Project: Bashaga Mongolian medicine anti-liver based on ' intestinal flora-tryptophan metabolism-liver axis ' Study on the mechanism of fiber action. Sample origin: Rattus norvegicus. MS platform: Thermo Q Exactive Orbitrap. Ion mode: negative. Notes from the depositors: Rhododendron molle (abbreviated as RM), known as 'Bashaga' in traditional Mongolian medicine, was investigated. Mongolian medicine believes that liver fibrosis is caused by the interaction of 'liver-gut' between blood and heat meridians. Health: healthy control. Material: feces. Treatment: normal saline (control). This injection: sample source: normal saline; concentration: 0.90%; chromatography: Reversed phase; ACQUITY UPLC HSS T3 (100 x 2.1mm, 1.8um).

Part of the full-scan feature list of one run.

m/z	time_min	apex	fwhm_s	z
351.112	3.82	2.9e5	9	-
505.318	3.82	2.7e5	13	1
379.249	3.82	2.3e5	19	-
309.134	3.82	2.3e5	11	-
381.113	3.82	1.8e5	9	-
316.135	3.82	1.7e5	17	-
482.321	3.82	1.5e5	24	-
145.086	3.82	1.3e5	9	-
459.207	3.82	1.3e5	9	-
541.339	3.82	1.3e5	36	-
209.118	3.82	1.2e5	11	-
313.202	3.82	1.1e5	28	-
489.286	3.82	1.1e5	63	-
545.279	3.82	9.7e4	11	-
478.292	3.82	9.5e4	35	-
369.192	3.82	9.4e4	28	-
325.166	3.82	8.6e4	48	-
114.933	3.82	6.3e4	37	-
139.112	3.86	4.4e5	11	-
353.234	3.86	3.5e5	15	-
255.160	3.86	3.5e5	28	-
295.155	3.86	2.5e5	13	-
183.102	3.86	2.1e5	11	-
301.038	3.86	2.1e5	9	-
238.108	3.86	1.3e5	15	-
309.171	3.86	1.1e5	32	-
211.097	3.86	1.0e5	15	-
467.211	3.86	9.9e4	28	-
419.313	3.86	9.6e4	13	-
505.281	3.86	9.0e4	65	-
407.244	3.86	6.6e4	11	-
259.191	3.86	6.5e4	11	-
455.229	3.86	6.3e4	9	-
401.255	3.90	3.5e5	13	-
257.082	3.90	3.4e5	9	-
607.314	3.90	3.1e5	11	-
877.366	3.90	2.8e5	13	-
413.258	3.90	2.6e5	9	-
411.205	3.90	2.0e5	13	-
551.268	3.90	1.9e5	6	-
